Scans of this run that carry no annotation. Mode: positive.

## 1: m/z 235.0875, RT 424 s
|| mass || height ||
|| 184.0399 || 100 ||
|| 175.0341 || 87 ||
|| 235.0859 || 81 ||
|| 212.0701 || 69 ||
|| 203.0710 || 64 ||
|| 215.0737 || 22 ||
|| 194.0604 || 19 ||
|| 161.0371 || 14 ||
|| 193.0495 || 14 ||
|| 220.2680 || 14 ||
|| 148.0314 || 13 ||
|| 157.0241 || 13 ||
|| 147.0320 || 12 ||
|| 221.0789 || 12 ||

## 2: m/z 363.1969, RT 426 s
|| mass || height ||
|| 143.0138 || 100 ||
|| 243.1736 || 92 ||
|| 363.1935 || 44 ||
|| 107.0843 || 21 ||
|| 291.0996 || 12 ||
|| 210.8752 || 12 ||
|| 361.1474 || 11 ||
|| 158.0214 || 11 ||
|| 261.1804 || 11 ||
|| 339.0907 || 11 ||
|| 142.9853 || 10 ||
|| 311.1499 || 10 ||
|| 189.0592 || 10 ||
|| 361.1711 || 9 ||

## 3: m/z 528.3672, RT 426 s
|| mass || height ||
|| 528.3683 || 100 ||
|| 200.1105 || 13 ||
|| 187.1496 || 7 ||
|| 196.1099 || 7 ||
|| 497.1478 || 6 ||
|| 451.3168 || 6 ||
|| 121.1009 || 5 ||
|| 201.1155 || 5 ||
|| 266.1531 || 5 ||
|| 469.3302 || 5 ||
|| 161.1317 || 4 ||
|| 525.1345 || 4 ||
|| 269.1922 || 4 ||
|| 453.1194 || 4 ||

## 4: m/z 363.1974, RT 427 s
|| mass || height ||
|| 143.0143 || 100 ||
|| 243.1718 || 53 ||
|| 363.1958 || 33 ||
|| 244.1772 || 23 ||
|| 255.0824 || 13 ||
|| 163.1480 || 9 ||
|| 99.0853 || 9 ||
|| 243.1414 || 9 ||
|| 261.1793 || 8 ||
|| 144.0144 || 8 ||
|| 338.9067 || 7 ||
|| 194.9962 || 7 ||
|| 300.8852 || 7 ||
|| 321.0697 || 7 ||

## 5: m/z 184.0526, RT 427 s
|| mass || height ||
|| 170.0444 || 100 ||
|| 161.0387 || 45 ||
|| 179.0468 || 37 ||
|| 152.0328 || 28 ||
|| 159.9677 || 20 ||
|| 172.0341 || 17 ||
|| 155.0921 || 13 ||
|| 97.9679 || 12 ||
|| 181.0239 || 9 ||
|| 84.9582 || 9 ||
|| 113.9549 || 9 ||
|| 98.9672 || 8 ||
|| 177.9743 || 8 ||
|| 178.9846 || 8 ||

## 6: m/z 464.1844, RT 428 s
|| mass || height ||
|| 464.1860 || 100 ||
|| 265.0837 || 67 ||
|| 222.0896 || 22 ||
|| 266.0850 || 10 ||
|| 240.0966 || 7 ||
|| 323.0447 || 4 ||
|| 235.1717 || 3 ||
|| 201.1066 || 3 ||
|| 229.0873 || 2 ||
|| 265.0258 || 2 ||
|| 252.0879 || 2 ||
|| 213.0555 || 2 ||
|| 353.9734 || 2 ||
|| 349.1338 || 2 ||

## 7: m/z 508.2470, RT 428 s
|| mass || height ||
|| 266.1558 || 100 ||
|| 196.1142 || 24 ||
|| 281.0819 || 20 ||
|| 267.1619 || 15 ||
|| 299.0894 || 8 ||
|| 251.0653 || 7 ||
|| 168.0829 || 7 ||
|| 180.0825 || 7 ||
|| 181.0904 || 7 ||
|| 251.1342 || 5 ||
|| 248.1297 || 4 ||
|| 259.0894 || 4 ||
|| 208.1118 || 4 ||
|| 182.0950 || 4 ||

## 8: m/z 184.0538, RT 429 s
|| mass || height ||
|| 182.0484 || 100 ||
|| 161.0366 || 88 ||
|| 170.0418 || 43 ||
|| 159.9755 || 37 ||
|| 179.0502 || 31 ||
|| 142.9835 || 30 ||
|| 84.9617 || 24 ||
|| 131.9767 || 22 ||
|| 179.9823 || 20 ||
|| 172.9693 || 16 ||
|| 133.0442 || 15 ||
|| 155.0847 || 15 ||
|| 171.0132 || 12 ||
|| 173.0494 || 12 ||

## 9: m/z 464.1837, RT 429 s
|| mass || height ||
|| 464.1848 || 100 ||
|| 265.0838 || 70 ||
|| 266.0865 || 13 ||
|| 222.0914 || 11 ||
|| 240.1024 || 3 ||
|| 223.0893 || 2 ||
|| 265.0323 || 1 ||
|| 267.0858 || 1 ||
|| 201.1091 || 1 ||
|| 342.1004 || 1 ||
|| 462.1743 || 1 ||
|| 229.0867 || 1 ||
|| 263.1106 || 1 ||
|| 420.1426 || 1 ||

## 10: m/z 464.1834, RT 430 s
|| mass || height ||
|| 464.1836 || 100 ||
|| 265.0836 || 61 ||
|| 222.0891 || 9 ||
|| 266.0868 || 9 ||
|| 240.0982 || 2 ||
|| 223.0905 || 2 ||
|| 417.0504 || 1 ||
|| 229.0931 || 1 ||
|| 323.0675 || 1 ||
|| 263.1162 || 1 ||
|| 451.2202 || 1 ||
|| 265.0021 || 1 ||
|| 265.0265 || 1 ||
|| 445.2567 || 1 ||

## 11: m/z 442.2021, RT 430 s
|| mass || height ||
|| 200.1080 || 100 ||
|| 320.0934 || 12 ||
|| 201.1105 || 12 ||
|| 158.0611 || 9 ||
|| 159.0650 || 4 ||
|| 182.0962 || 4 ||
|| 130.0674 || 3 ||
|| 202.1129 || 2 ||
|| 400.6764 || 2 ||
|| 431.0952 || 2 ||
|| 189.0435 || 2 ||
|| 417.0515 || 2 ||
|| 81.0718 || 2 ||
|| 321.0893 || 2 ||

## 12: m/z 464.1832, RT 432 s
|| mass || height ||
|| 464.1838 || 100 ||
|| 265.0829 || 42 ||
|| 222.0899 || 10 ||
|| 200.1087 || 5 ||
|| 417.0432 || 5 ||
|| 203.0701 || 4 ||
|| 168.9669 || 4 ||
|| 325.1338 || 4 ||
|| 439.1141 || 4 ||
|| 266.0805 || 4 ||
|| 306.1056 || 4 ||
|| 177.1257 || 4 ||
|| 331.2285 || 3 ||
|| 381.0249 || 3 ||

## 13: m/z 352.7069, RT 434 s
|| mass || height ||
|| 349.0577 || 100 ||
|| 177.0476 || 63 ||
|| 314.1837 || 60 ||
|| 159.1200 || 53 ||
|| 341.1444 || 52 ||
|| 323.6933 || 47 ||
|| 121.0990 || 40 ||
|| 330.9063 || 38 ||
|| 317.1249 || 34 ||
|| 314.1514 || 33 ||
|| 312.1739 || 31 ||
|| 339.1039 || 31 ||
|| 281.1948 || 29 ||
|| 244.1380 || 28 ||

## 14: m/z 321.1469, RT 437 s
|| mass || height ||
|| 321.1447 || 100 ||
|| 281.0835 || 10 ||
|| 147.1194 || 6 ||
|| 294.1926 || 5 ||
|| 301.1020 || 5 ||
|| 314.6894 || 5 ||
|| 245.0402 || 4 ||
|| 95.0841 || 4 ||
|| 270.0356 || 4 ||
|| 273.0793 || 4 ||
|| 162.1335 || 4 ||
|| 215.1798 || 4 ||
|| 260.0450 || 4 ||
|| 300.8785 || 4 ||

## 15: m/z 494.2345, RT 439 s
|| mass || height ||
|| 494.2342 || 100 ||
|| 213.0554 || 49 ||
|| 476.2284 || 33 ||
|| 266.1569 || 20 ||
|| 422.1786 || 17 ||
|| 477.2267 || 16 ||
|| 208.1130 || 14 ||
|| 265.0837 || 13 ||
|| 436.1925 || 12 ||
|| 175.0376 || 10 ||
|| 460.1910 || 9 ||
|| 252.0766 || 8 ||
|| 234.1308 || 8 ||
|| 214.0615 || 8 ||

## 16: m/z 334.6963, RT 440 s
|| mass || height ||
|| 314.1835 || 100 ||
|| 323.1888 || 82 ||
|| 195.0534 || 77 ||
|| 323.6950 || 40 ||
|| 147.1154 || 31 ||
|| 332.1912 || 25 ||
|| 177.0450 || 23 ||
|| 325.6935 || 19 ||
|| 294.1644 || 17 ||
|| 314.6868 || 17 ||
|| 263.1532 || 17 ||
|| 290.1686 || 16 ||
|| 109.1003 || 13 ||
|| 131.0846 || 12 ||

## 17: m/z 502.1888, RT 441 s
|| mass || height ||
|| 502.1859 || 100 ||
|| 286.0738 || 54 ||
|| 258.0768 || 46 ||
|| 287.0806 || 8 ||
|| 381.2776 || 8 ||
|| 215.0599 || 5 ||
|| 259.0814 || 5 ||
|| 242.2854 || 5 ||
|| 273.0633 || 4 ||
|| 191.1083 || 4 ||
|| 399.2839 || 3 ||
|| 499.3335 || 3 ||
|| 485.2585 || 3 ||
|| 230.0820 || 2 ||

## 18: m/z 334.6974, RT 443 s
|| mass || height ||
|| 323.1889 || 100 ||
|| 314.1814 || 45 ||
|| 195.0560 || 39 ||
|| 332.1946 || 29 ||
|| 177.0468 || 26 ||
|| 323.6948 || 26 ||
|| 272.1526 || 25 ||
|| 123.1155 || 25 ||
|| 147.1148 || 23 ||
|| 95.0850 || 21 ||
|| 332.6935 || 21 ||
|| 243.1310 || 18 ||
|| 305.1752 || 18 ||
|| 187.1485 || 16 ||

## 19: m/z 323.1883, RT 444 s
|| mass || height ||
|| 299.0898 || 100 ||
|| 281.0775 || 87 ||
|| 290.0773 || 79 ||
|| 314.1835 || 74 ||
|| 280.0932 || 72 ||
|| 195.0492 || 64 ||
|| 284.0287 || 56 ||
|| 287.1503 || 55 ||
|| 177.0983 || 54 ||
|| 278.0949 || 51 ||
|| 147.1169 || 47 ||
|| 295.0774 || 47 ||
|| 241.0591 || 46 ||
|| 167.0834 || 41 ||

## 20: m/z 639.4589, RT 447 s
|| mass || height ||
|| 331.2248 || 100 ||
|| 332.2285 || 24 ||
|| 243.1727 || 24 ||
|| 111.0427 || 9 ||
|| 81.0303 || 8 ||
|| 203.1827 || 3 ||
|| 244.1759 || 3 ||
|| 163.1468 || 3 ||
|| 333.2245 || 2 ||
|| 147.1163 || 2 ||
|| 380.1844 || 2 ||
|| 261.1840 || 1 ||
|| 169.0794 || 1 ||

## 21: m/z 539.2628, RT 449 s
|| mass || height ||
|| 539.2643 || 100 ||
|| 437.1918 || 47 ||
|| 272.0588 || 39 ||
|| 171.0835 || 35 ||
|| 377.1432 || 26 ||
|| 438.2022 || 25 ||
|| 209.0954 || 23 ||
|| 352.1634 || 22 ||
|| 167.0853 || 20 ||
|| 253.0890 || 20 ||
|| 359.1250 || 19 ||
|| 237.1306 || 18 ||
|| 161.0585 || 18 ||
|| 231.1382 || 18 ||

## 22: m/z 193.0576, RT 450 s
|| mass || height ||
|| 161.0380 || 100 ||
|| 170.0408 || 65 ||
|| 193.0578 || 48 ||
|| 184.0571 || 41 ||
|| 179.0472 || 23 ||
|| 152.0305 || 20 ||
|| 111.0483 || 17 ||
|| 178.0600 || 16 ||
|| 170.0641 || 14 ||
|| 142.0225 || 13 ||
|| 170.1198 || 13 ||
|| 155.0471 || 13 ||
|| 169.0494 || 13 ||
|| 142.0471 || 12 ||

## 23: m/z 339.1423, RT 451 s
|| mass || height ||
|| 337.1084 || 100 ||
|| 315.1043 || 18 ||
|| 195.0617 || 17 ||
|| 316.2846 || 14 ||
|| 318.1289 || 13 ||
|| 128.1277 || 13 ||
|| 325.1284 || 13 ||
|| 279.3131 || 12 ||
|| 143.0835 || 11 ||
|| 336.1222 || 10 ||
|| 153.0137 || 10 ||
|| 308.9125 || 10 ||
|| 315.1362 || 10 ||
|| 305.9845 || 9 ||

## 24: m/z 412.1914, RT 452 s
|| mass || height ||
|| 229.0864 || 100 ||
|| 184.1151 || 56 ||
|| 185.1144 || 24 ||
|| 161.1318 || 18 ||
|| 185.0642 || 16 ||
|| 204.1390 || 16 ||
|| 230.0940 || 14 ||
|| 368.8831 || 14 ||
|| 155.0703 || 12 ||
|| 401.1185 || 11 ||
|| 250.0731 || 10 ||
|| 364.0355 || 8 ||
|| 244.0551 || 8 ||
|| 389.1481 || 8 ||

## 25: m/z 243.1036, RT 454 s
|| mass || height ||
|| 243.1044 || 100 ||
|| 189.0563 || 47 ||
|| 213.0575 || 24 ||
|| 187.0357 || 21 ||
|| 201.0577 || 19 ||
|| 131.0484 || 18 ||
|| 173.0602 || 11 ||
|| 233.0971 || 10 ||
|| 175.0381 || 9 ||
|| 185.2309 || 9 ||
|| 132.0541 || 8 ||
|| 173.1049 || 7 ||
|| 199.0331 || 6 ||
|| 203.0804 || 6 ||

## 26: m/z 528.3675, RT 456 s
|| mass || height ||
|| 528.3690 || 100 ||
|| 242.1200 || 20 ||
|| 526.2613 || 19 ||
|| 438.2151 || 14 ||
|| 311.2348 || 12 ||
|| 451.3225 || 11 ||
|| 508.2437 || 11 ||
|| 107.0877 || 6 ||
|| 194.1031 || 6 ||
|| 185.1330 || 6 ||
|| 243.1170 || 6 ||
|| 228.1391 || 5 ||
|| 196.0730 || 5 ||
|| 229.0900 || 5 ||

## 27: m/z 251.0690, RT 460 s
|| mass || height ||
|| 251.0668 || 100 ||
|| 193.0951 || 18 ||
|| 185.1409 || 17 ||
|| 195.1040 || 17 ||
|| 249.0647 || 15 ||
|| 237.1234 || 15 ||
|| 204.0524 || 12 ||
|| 226.9609 || 12 ||
|| 200.9460 || 12 ||
|| 181.0924 || 12 ||
|| 219.9401 || 12 ||
|| 237.0717 || 12 ||
|| 125.1302 || 11 ||
|| 120.0309 || 11 ||

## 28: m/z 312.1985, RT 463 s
|| mass || height ||
|| 244.1364 || 100 ||
|| 188.0718 || 69 ||
|| 257.0833 || 48 ||
|| 134.0612 || 22 ||
|| 280.0887 || 20 ||
|| 279.0718 || 17 ||
|| 217.0434 || 13 ||
|| 288.9276 || 13 ||
|| 287.0936 || 12 ||
|| 188.0116 || 12 ||
|| 189.0742 || 11 ||
|| 245.1430 || 11 ||
|| 290.8828 || 10 ||
|| 260.0955 || 10 ||

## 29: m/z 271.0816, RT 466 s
|| mass || height ||
|| 271.0818 || 100 ||
|| 262.0759 || 31 ||
|| 177.0502 || 5 ||
|| 225.0916 || 4 ||
|| 210.0661 || 4 ||
|| 168.0417 || 4 ||
|| 263.0785 || 4 ||
|| 180.0458 || 3 ||
|| 262.2496 || 3 ||
|| 182.0696 || 3 ||
|| 241.0540 || 3 ||
|| 165.0934 || 3 ||
|| 242.0580 || 3 ||
|| 189.0527 || 3 ||

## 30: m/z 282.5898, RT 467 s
|| mass || height ||
|| 271.0826 || 100 ||
|| 280.0869 || 34 ||
|| 262.0774 || 24 ||
|| 189.0551 || 10 ||
|| 272.0870 || 6 ||
|| 168.0464 || 4 ||
|| 225.0943 || 3 ||
|| 177.0492 || 3 ||
|| 210.0663 || 3 ||
|| 197.0991 || 2 ||
|| 273.0779 || 2 ||
|| 182.0750 || 2 ||
|| 211.0742 || 2 ||
|| 131.0490 || 2 ||

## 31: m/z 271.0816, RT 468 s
|| mass || height ||
|| 271.0825 || 100 ||
|| 262.0752 || 13 ||
|| 175.0419 || 7 ||
|| 210.0681 || 5 ||
|| 177.0526 || 3 ||
|| 186.0531 || 3 ||
|| 189.0561 || 3 ||
|| 187.0489 || 3 ||
|| 248.0459 || 3 ||
|| 159.0365 || 3 ||
|| 201.0463 || 3 ||
|| 229.0842 || 3 ||
|| 179.0832 || 3 ||
|| 95.0848 || 3 ||

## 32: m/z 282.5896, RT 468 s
|| mass || height ||
|| 271.0818 || 100 ||
|| 280.0868 || 31 ||
|| 262.0773 || 25 ||
|| 189.0552 || 7 ||
|| 272.0822 || 6 ||
|| 273.0771 || 5 ||
|| 210.0692 || 4 ||
|| 168.0441 || 4 ||
|| 182.0750 || 3 ||
|| 281.0873 || 2 ||
|| 225.0937 || 2 ||
|| 177.0513 || 2 ||
|| 150.0340 || 2 ||
|| 263.0777 || 2 ||

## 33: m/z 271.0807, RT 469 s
|| mass || height ||
|| 271.0823 || 100 ||
|| 262.0796 || 47 ||
|| 210.0699 || 32 ||
|| 177.0451 || 32 ||
|| 165.0694 || 27 ||
|| 182.0714 || 25 ||
|| 264.0689 || 19 ||
|| 131.0495 || 18 ||
|| 266.0359 || 17 ||
|| 155.0888 || 16 ||
|| 261.0386 || 13 ||
|| 168.0531 || 12 ||
|| 186.0516 || 11 ||
|| 214.9232 || 10 ||

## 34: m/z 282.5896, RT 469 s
|| mass || height ||
|| 271.0813 || 100 ||
|| 280.0860 || 42 ||
|| 262.0790 || 23 ||
|| 272.0865 || 6 ||
|| 189.0515 || 4 ||
|| 210.0705 || 4 ||
|| 211.0747 || 4 ||
|| 155.0850 || 3 ||
|| 260.0693 || 3 ||
|| 264.0695 || 3 ||
|| 280.3099 || 2 ||
|| 175.0422 || 2 ||
|| 159.0426 || 2 ||
|| 274.0619 || 2 ||

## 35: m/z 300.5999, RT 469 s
|| mass || height ||
|| 289.0912 || 100 ||
|| 280.0876 || 54 ||
|| 271.0824 || 30 ||
|| 262.0762 || 21 ||
|| 177.0533 || 6 ||
|| 225.0938 || 5 ||
|| 168.0430 || 5 ||
|| 290.0927 || 4 ||
|| 283.0876 || 3 ||
|| 277.0362 || 3 ||
|| 287.0938 || 3 ||
|| 288.0742 || 3 ||
|| 197.0954 || 3 ||
|| 210.0702 || 3 ||

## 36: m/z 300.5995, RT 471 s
|| mass || height ||
|| 289.0912 || 100 ||
|| 280.0860 || 24 ||
|| 271.0810 || 19 ||
|| 262.0759 || 17 ||
|| 287.0883 || 7 ||
|| 189.0512 || 4 ||
|| 280.3116 || 4 ||
|| 298.0953 || 4 ||
|| 182.0734 || 3 ||
|| 290.0959 || 3 ||
|| 299.0627 || 3 ||
|| 183.0535 || 2 ||
|| 278.0823 || 2 ||
|| 292.0876 || 2 ||

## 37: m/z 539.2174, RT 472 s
|| mass || height ||
|| 272.0563 || 100 ||
|| 539.2194 || 51 ||
|| 244.0607 || 34 ||
|| 250.1598 || 23 ||
|| 521.2096 || 20 ||
|| 273.0603 || 13 ||
|| 274.0681 || 9 ||
|| 522.2147 || 6 ||
|| 245.0686 || 4 ||
|| 184.0737 || 4 ||
|| 265.0864 || 3 ||
|| 536.3722 || 3 ||
|| 252.1752 || 3 ||
|| 194.0978 || 3 ||

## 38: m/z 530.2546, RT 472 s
|| mass || height ||
|| 189.0563 || 100 ||
|| 485.2003 || 99 ||
|| 203.0693 || 83 ||
|| 528.1625 || 64 ||
|| 486.1986 || 45 ||
|| 286.0710 || 44 ||
|| 255.0998 || 39 ||
|| 287.0804 || 33 ||
|| 258.0763 || 28 ||
|| 187.0371 || 27 ||
|| 530.2481 || 26 ||
|| 283.1275 || 25 ||
|| 309.1501 || 24 ||
|| 131.0496 || 17 ||

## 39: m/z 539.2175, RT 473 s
|| mass || height ||
|| 272.0565 || 100 ||
|| 539.2200 || 80 ||
|| 244.0611 || 50 ||
|| 250.1570 || 27 ||
|| 273.0610 || 25 ||
|| 274.0732 || 19 ||
|| 521.2048 || 18 ||
|| 234.1299 || 7 ||
|| 281.0819 || 6 ||
|| 252.1751 || 6 ||
|| 523.2214 || 5 ||
|| 201.0386 || 5 ||
|| 522.2130 || 5 ||
|| 248.1452 || 4 ||

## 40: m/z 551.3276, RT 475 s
|| mass || height ||
|| 268.1701 || 100 ||
|| 250.1587 || 23 ||
|| 533.3132 || 21 ||
|| 269.1707 || 19 ||
|| 551.3304 || 16 ||
|| 198.1290 || 13 ||
|| 212.1057 || 12 ||
|| 182.0982 || 10 ||
|| 200.1082 || 9 ||
|| 266.1566 || 7 ||
|| 534.3145 || 7 ||
|| 229.0869 || 7 ||
|| 445.2652 || 6 ||
|| 377.2051 || 5 ||

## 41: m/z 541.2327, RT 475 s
|| mass || height ||
|| 272.0553 || 100 ||
|| 541.2333 || 37 ||
|| 244.0607 || 35 ||
|| 539.2181 || 27 ||
|| 273.0623 || 18 ||
|| 523.2201 || 17 ||
|| 252.1745 || 12 ||
|| 250.1606 || 11 ||
|| 274.0724 || 9 ||
|| 524.2330 || 7 ||
|| 234.1271 || 5 ||
|| 281.0759 || 5 ||
|| 498.4924 || 4 ||
|| 521.2079 || 4 ||

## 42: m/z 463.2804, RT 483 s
|| mass || height ||
|| 337.2740 || 100 ||
|| 338.2773 || 20 ||
|| 379.2168 || 16 ||
|| 183.0418 || 10 ||
|| 195.0551 || 6 ||
|| 201.0551 || 6 ||
|| 127.0164 || 6 ||
|| 177.0433 || 5 ||
|| 380.2204 || 4 ||
|| 81.0714 || 4 ||
|| 235.0880 || 4 ||
|| 361.2057 || 3 ||
|| 159.0340 || 3 ||
|| 95.0860 || 3 ||

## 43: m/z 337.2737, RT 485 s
|| mass || height ||
|| 337.2760 || 100 ||
|| 195.0498 || 11 ||
|| 95.0873 || 10 ||
|| 81.0682 || 10 ||
|| 229.0887 || 9 ||
|| 203.1719 || 8 ||
|| 163.1444 || 7 ||
|| 149.1328 || 6 ||
|| 135.1182 || 6 ||
|| 268.1016 || 6 ||
|| 307.8506 || 6 ||
|| 107.0837 || 6 ||
|| 158.8646 || 6 ||
|| 308.0886 || 5 ||

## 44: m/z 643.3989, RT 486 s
|| mass || height ||
|| 345.2414 || 100 ||
|| 321.1471 || 70 ||
|| 243.1747 || 22 ||
|| 349.1425 || 18 ||
|| 346.2472 || 17 ||
|| 322.1512 || 16 ||
|| 81.0315 || 8 ||
|| 125.0590 || 8 ||
|| 343.2252 || 5 ||
|| 253.0832 || 5 ||
|| 327.1642 || 4 ||
|| 244.1821 || 4 ||
|| 344.2233 || 3 ||
|| 261.1844 || 3 ||

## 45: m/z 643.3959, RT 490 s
|| mass || height ||
|| 345.2393 || 100 ||
|| 321.1468 || 62 ||
|| 349.1432 || 36 ||
|| 243.1736 || 22 ||
|| 346.2428 || 19 ||
|| 322.1521 || 13 ||
|| 299.1680 || 10 ||
|| 81.0303 || 10 ||
|| 125.0566 || 9 ||
|| 143.0683 || 6 ||
|| 183.1004 || 6 ||
|| 244.1792 || 6 ||
|| 163.1479 || 6 ||
|| 253.0824 || 5 ||

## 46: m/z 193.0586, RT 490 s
|| mass || height ||
|| 170.0427 || 100 ||
|| 161.0368 || 63 ||
|| 179.0432 || 23 ||
|| 182.0557 || 22 ||
|| 152.0202 || 17 ||
|| 183.0204 || 16 ||
|| 159.0951 || 14 ||
|| 177.0443 || 14 ||
|| 133.0325 || 14 ||
|| 152.0352 || 14 ||
|| 174.1146 || 14 ||
|| 151.0324 || 12 ||
|| 152.1100 || 12 ||
|| 99.0040 || 11 ||

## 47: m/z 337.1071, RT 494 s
|| mass || height ||
|| 337.1051 || 100 ||
|| 234.1548 || 40 ||
|| 195.0547 || 18 ||
|| 236.0535 || 16 ||
|| 322.1211 || 15 ||
|| 294.6868 || 15 ||
|| 323.1120 || 15 ||
|| 319.2351 || 14 ||
|| 177.0372 || 14 ||
|| 119.0903 || 13 ||
|| 95.0900 || 12 ||
|| 229.0912 || 12 ||
|| 159.0350 || 12 ||
|| 230.0936 || 11 ||

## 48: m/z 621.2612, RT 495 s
|| mass || height ||
|| 621.2624 || 100 ||
|| 340.1179 || 59 ||
|| 338.1023 || 59 ||
|| 310.1069 || 34 ||
|| 310.0738 || 19 ||
|| 420.1444 || 19 ||
|| 284.0596 || 16 ||
|| 341.1208 || 14 ||
|| 324.0831 || 12 ||
|| 233.1191 || 12 ||
|| 605.2636 || 11 ||
|| 252.1356 || 10 ||
|| 321.1449 || 10 ||
|| 339.1063 || 10 ||

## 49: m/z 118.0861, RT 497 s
|| mass || height ||
|| 118.0853 || 100 ||
|| 117.9596 || 14 ||
|| 117.9800 || 7 ||
|| 118.1119 || 4 ||

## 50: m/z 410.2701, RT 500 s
|| mass || height ||
|| 410.2696 || 100 ||
|| 180.0665 || 49 ||
|| 121.0286 || 22 ||
|| 164.0724 || 11 ||
|| 248.1302 || 5 ||
|| 181.0673 || 5 ||
|| 107.0501 || 4 ||
|| 182.0769 || 2 ||
|| 327.1034 || 2 ||
|| 343.1962 || 2 ||
|| 119.0852 || 2 ||
|| 355.1375 || 2 ||
|| 281.1095 || 2 ||
|| 165.0760 || 2 ||

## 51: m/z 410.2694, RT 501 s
|| mass || height ||
|| 410.2705 || 100 ||
|| 180.0652 || 59 ||
|| 164.0713 || 12 ||
|| 121.0278 || 11 ||
|| 181.0676 || 6 ||
|| 342.2052 || 5 ||
|| 405.1245 || 4 ||
|| 122.0320 || 4 ||
|| 248.1269 || 3 ||
|| 331.0564 || 3 ||
|| 311.1349 || 3 ||
|| 294.3013 || 2 ||
|| 118.1076 || 2 ||
|| 350.9116 || 2 ||

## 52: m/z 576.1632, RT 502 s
|| mass || height ||
|| 576.1666 || 100 ||
|| 345.2415 || 56 ||
|| 349.1430 || 25 ||
|| 548.1707 || 23 ||
|| 477.0818 || 19 ||
|| 530.1211 || 14 ||
|| 243.1708 || 14 ||
|| 251.0705 || 12 ||
|| 515.1002 || 12 ||
|| 490.1281 || 11 ||
|| 504.1147 || 9 ||
|| 490.0960 || 8 ||
|| 503.0979 || 8 ||
|| 518.1262 || 8 ||

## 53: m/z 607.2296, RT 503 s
|| mass || height ||
|| 607.2310 || 100 ||
|| 365.1368 || 48 ||
|| 505.1659 || 18 ||
|| 366.1374 || 12 ||
|| 605.4250 || 9 ||
|| 349.1435 || 7 ||
|| 346.2479 || 5 ||
|| 243.1726 || 4 ||
|| 338.1000 || 4 ||
|| 345.2400 || 4 ||
|| 487.1942 || 4 ||
|| 506.1637 || 3 ||
|| 571.2491 || 3 ||
|| 189.0561 || 3 ||

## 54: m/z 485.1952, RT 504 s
|| mass || height ||
|| 189.0548 || 100 ||
|| 485.1936 || 43 ||
|| 363.0845 || 38 ||
|| 203.0705 || 26 ||
|| 283.1276 || 24 ||
|| 309.1487 || 17 ||
|| 243.1021 || 12 ||
|| 159.0427 || 10 ||
|| 229.0846 || 9 ||
|| 190.0565 || 9 ||
|| 255.1013 || 9 ||
|| 389.0997 || 9 ||
|| 131.0487 || 7 ||
|| 377.1039 || 7 ||

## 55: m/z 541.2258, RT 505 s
|| mass || height ||
|| 245.0804 || 100 ||
|| 473.1595 || 60 ||
|| 313.1440 || 56 ||
|| 246.0829 || 27 ||
|| 474.1592 || 22 ||
|| 272.0546 || 15 ||
|| 175.0401 || 15 ||
|| 239.0685 || 13 ||
|| 311.1260 || 13 ||
|| 257.0851 || 11 ||
|| 281.0795 || 11 ||
|| 229.0871 || 10 ||
|| 498.4884 || 10 ||
|| 349.0622 || 9 ||

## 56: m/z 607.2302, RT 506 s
|| mass || height ||
|| 365.1376 || 100 ||
|| 607.2303 || 92 ||
|| 366.1391 || 33 ||
|| 505.1671 || 14 ||
|| 349.1333 || 10 ||
|| 347.2612 || 9 ||
|| 273.0792 || 7 ||
|| 491.1429 || 7 ||
|| 490.6607 || 6 ||
|| 266.0712 || 5 ||
|| 189.0543 || 5 ||
|| 234.0988 || 5 ||
|| 345.2433 || 5 ||
|| 304.3424 || 5 ||

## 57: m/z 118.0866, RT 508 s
|| mass || height ||
|| 118.0870 || 100 ||
|| 118.1192 || 38 ||
|| 116.9690 || 7 ||
|| 118.0253 || 7 ||

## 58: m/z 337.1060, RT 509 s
|| mass || height ||
|| 337.1027 || 100 ||
|| 315.1039 || 17 ||
|| 168.0847 || 15 ||
|| 177.0468 || 15 ||
|| 210.1366 || 13 ||
|| 195.0494 || 12 ||
|| 191.0429 || 11 ||
|| 123.0724 || 10 ||
|| 229.0841 || 10 ||
|| 95.0846 || 10 ||
|| 326.1026 || 10 ||
|| 123.1144 || 9 ||
|| 295.8907 || 9 ||
|| 317.8985 || 9 ||

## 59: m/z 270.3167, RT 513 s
|| mass || height ||
|| 270.3179 || 100 ||
|| 229.0833 || 12 ||
|| 226.0628 || 10 ||
|| 136.0057 || 8 ||
|| 249.9421 || 8 ||
|| 182.0465 || 7 ||
|| 259.0928 || 7 ||
|| 248.0258 || 7 ||
|| 251.1648 || 7 ||
|| 255.0180 || 7 ||
|| 195.0561 || 7 ||
|| 266.9438 || 7 ||
|| 131.0472 || 6 ||
|| 255.0992 || 6 ||

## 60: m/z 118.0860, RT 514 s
|| mass || height ||
|| 118.0864 || 100 ||
|| 91.0523 || 7 ||
|| 97.9901 || 5 ||

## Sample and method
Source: Citrus sinensis
Mass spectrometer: maXis 4G
Study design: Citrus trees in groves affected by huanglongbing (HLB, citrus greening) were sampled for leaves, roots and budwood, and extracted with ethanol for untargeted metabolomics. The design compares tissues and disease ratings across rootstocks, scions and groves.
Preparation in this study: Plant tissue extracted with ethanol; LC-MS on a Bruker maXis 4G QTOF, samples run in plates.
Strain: Hamlin
Genotype: rootstock: Swingle
Hlb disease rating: 3
Material: Roots
Data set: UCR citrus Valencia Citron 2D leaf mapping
